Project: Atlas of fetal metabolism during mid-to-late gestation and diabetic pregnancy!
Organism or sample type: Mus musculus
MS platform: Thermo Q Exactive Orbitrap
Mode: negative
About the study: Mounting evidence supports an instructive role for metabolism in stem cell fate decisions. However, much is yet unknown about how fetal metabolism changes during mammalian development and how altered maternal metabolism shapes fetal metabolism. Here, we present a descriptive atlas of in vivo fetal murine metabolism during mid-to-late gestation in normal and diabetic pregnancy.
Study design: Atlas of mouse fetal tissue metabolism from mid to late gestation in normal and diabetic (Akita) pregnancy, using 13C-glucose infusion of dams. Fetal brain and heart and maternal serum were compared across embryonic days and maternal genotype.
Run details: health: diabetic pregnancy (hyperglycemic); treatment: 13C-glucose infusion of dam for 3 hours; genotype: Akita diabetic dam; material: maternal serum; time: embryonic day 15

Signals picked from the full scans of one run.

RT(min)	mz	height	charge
16.36	613.2948	7.9e4	-
16.36	780.7573	6.6e4	-
16.36	739.2555	4.7e4	-
16.36	178.9740	4.4e4	-
16.36	284.2662	3.4e4	-
16.36	79.8633	2.9e4	-
16.42	100.9727	4.9e5	-
16.42	123.0013	4.6e5	-
16.42	82.9730	3.9e5	-
16.42	200.9558	2.5e5	-
16.42	228.8367	2.4e5	-
16.42	166.9309	2.0e5	-
16.42	266.9279	2.0e5	-
16.42	140.9571	1.4e5	-
16.42	184.9376	1.3e5	-
16.42	162.9802	1.3e5	-
16.42	188.9198	1.3e5	-
16.42	168.9714	1.0e5	-
16.42	332.8994	9.2e4	-
16.42	184.9747	9.1e4	-
16.42	144.9918	7.0e4	-
16.42	248.9957	6.3e4	-
16.42	833.7403	6.1e4	-
16.42	292.9072	5.9e4	-
16.42	568.8298	5.7e4	-
16.48	100.9578	4.0e5	-
16.48	343.8948	3.5e5	-
16.48	348.3860	3.5e5	2
16.48	314.8985	3.1e5	-
16.48	122.9619	3.0e5	-
16.48	253.9259	2.9e5	-
16.48	100.9874	2.8e5	-
16.48	368.3819	2.6e5	2
16.48	147.9610	2.6e5	-
16.48	401.3678	2.4e5	-
16.48	182.9871	2.0e5	-
16.48	453.8479	1.9e5	-
16.48	123.9999	1.9e5	-
16.48	164.9765	1.8e5	-
16.48	122.9567	1.6e5	-
16.48	250.9385	1.6e5	-
16.48	122.9461	1.6e5	-
16.48	359.8901	1.5e5	-
16.48	167.0126	1.5e5	-
16.48	295.4037	1.3e5	-
16.48	270.9775	1.3e5	-
16.48	673.7624	1.3e5	-
16.48	184.8992	1.2e5	-
16.48	185.0328	1.2e5	-
16.48	590.8114	1.1e5	-
16.48	143.0309	1.1e5	-
16.48	205.0056	1.0e5	-
16.48	372.8913	9.7e4	-
16.48	383.8876	9.6e4	-
16.48	131.9662	9.0e4	-
16.48	100.9765	8.9e4	-
16.48	163.9925	8.5e4	-
16.48	462.8662	8.4e4	-
16.48	303.9076	8.3e4	-
16.48	310.9334	8.1e4	-
16.48	99.0411	8.0e4	-
16.48	122.9732	7.9e4	-
16.48	202.9511	6.8e4	-
16.48	779.7268	6.8e4	-
16.48	306.9203	6.4e4	-
16.48	580.3094	5.8e4	-
16.54	188.9466	4.0e5	-
16.54	187.9538	3.5e5	-
16.54	840.6951	3.2e5	-
16.54	165.9717	3.0e5	-
16.54	293.9187	2.3e5	-
16.54	228.9563	2.2e5	-
16.54	204.9691	2.1e5	-
16.54	183.9823	1.9e5	-
16.54	294.8495	1.8e5	-
16.54	256.9256	1.7e5	-
16.54	188.9040	1.7e5	-
16.54	294.9598	1.7e5	-
16.54	140.9591	1.7e5	-
16.54	190.9534	1.6e5	-
16.54	620.7801	1.6e5	-
16.54	567.7981	1.5e5	-
16.54	726.7446	1.5e5	-
16.54	270.9413	1.3e5	-
16.54	162.9820	1.3e5	-
16.54	334.8305	1.2e5	-
16.54	640.7763	1.1e5	-
16.54	228.8836	1.1e5	-
16.54	587.7946	1.1e5	-
16.54	183.0235	1.1e5	-
16.54	162.9031	1.1e5	-
16.54	693.7586	1.0e5	-
16.54	150.9605	1.0e5	-
16.54	140.9707	1.0e5	-
16.54	399.8819	1.0e5	-
16.54	449.8585	8.4e4	-
16.54	165.0129	7.9e4	-
16.54	84.9891	7.8e4	-
16.54	376.9046	7.0e4	-
16.54	362.8896	6.0e4	-
16.54	243.9795	5.1e4	-
16.54	73.7257	4.9e4	-
16.59	100.9567	4.6e5	-
16.59	188.8679	3.8e5	-
16.59	456.8567	2.7e5	-
16.59	188.9449	2.2e5	-
16.59	166.8979	1.7e5	-
16.59	140.9316	1.4e5	-
16.59	182.9365	1.4e5	-
16.59	100.9693	1.1e5	-
16.59	81.9894	1.1e5	-
16.59	182.8986	9.9e4	-
16.59	144.9272	5.8e4	-
16.64	594.7439	3.3e5	-
16.64	138.9566	3.0e5	-
16.64	269.9000	1.9e5	-
16.64	138.9328	1.6e5	-
16.64	350.8934	1.2e5	-
16.64	144.9934	7.8e4	-
16.64	139.9925	5.9e4	-
16.70	472.8313	3.3e5	-
16.70	440.8008	2.8e5	-
16.70	610.7168	2.6e5	-
16.70	654.7071	2.4e5	-
16.70	676.6891	2.3e5	-
16.70	490.7782	2.3e5	-
16.70	375.8426	2.1e5	-
16.70	534.7678	1.9e5	-
16.70	556.7493	1.6e5	-
16.70	798.6279	1.5e5	-
16.70	572.7879	8.1e4	-
16.75	138.9226	4.1e5	-
16.75	366.8674	3.8e5	-
16.75	138.8961	3.4e5	-
16.75	204.8337	2.9e5	-
16.75	116.9905	2.7e5	-
16.75	184.9338	2.5e5	-
16.75	138.9454	2.4e5	-
16.75	305.8717	2.1e5	-
16.75	510.7874	2.1e5	-
16.75	163.9351	2.0e5	-
16.75	138.9444	1.9e5	-
16.75	390.8479	1.8e5	-
16.75	814.6009	1.8e5	-
16.75	262.8829	1.6e5	-
16.75	260.9259	1.4e5	-
16.75	182.9905	1.3e5	-
16.75	203.9278	1.2e5	-
16.75	260.8928	1.1e5	-
16.75	457.7737	1.0e5	-
16.75	395.8059	8.2e4	-
16.75	694.6610	7.5e4	-
16.75	152.0336	7.2e4	-
16.80	116.9535	4.2e5	-
16.80	220.8515	4.0e5	-
16.80	116.9705	3.8e5	-
16.80	116.9623	3.6e5	-
16.80	158.9485	3.3e5	-
16.80	98.9469	2.9e5	-
16.80	138.9341	2.7e5	-
16.80	194.9064	2.7e5	-
16.80	160.9264	2.7e5	-
16.80	428.8034	2.7e5	-
16.80	220.8949	2.6e5	-
16.80	160.9698	2.5e5	-
16.80	116.9614	2.4e5	-
16.80	220.9184	2.2e5	-
16.80	72.9614	2.1e5	-
16.80	182.9035	2.1e5	-
16.80	528.7596	1.8e5	-
16.80	726.6093	1.4e5	-
16.80	346.8198	1.3e5	-
16.80	260.8346	1.3e5	-
16.80	742.6468	1.2e5	-
16.80	299.8636	1.2e5	-
16.80	202.9445	1.0e5	-
16.80	160.9534	9.6e4	-
16.80	276.8033	9.4e4	-
16.80	710.6985	8.8e4	-
16.80	180.9869	8.6e4	-
16.80	484.7707	7.3e4	-
16.86	460.7517	4.8e5	-
16.86	218.9126	4.8e5	-
16.86	416.7620	4.7e5	-
16.86	438.7696	4.6e5	-
16.86	177.9299	4.5e5	-
16.86	376.8082	3.7e5	-
16.86	618.6467	3.7e5	-
16.86	256.8687	3.6e5	-
16.86	498.7073	3.5e5	-
16.86	376.7695	3.5e5	-
16.86	642.6911	3.3e5	-
16.86	220.7998	3.3e5	-
16.86	522.7515	3.2e5	-
16.86	582.6895	3.1e5	-
16.86	240.8562	3.0e5	-
16.86	400.8138	3.0e5	-
16.86	604.7354	3.0e5	-
16.86	620.7093	3.0e5	-
16.86	360.8602	3.0e5	-
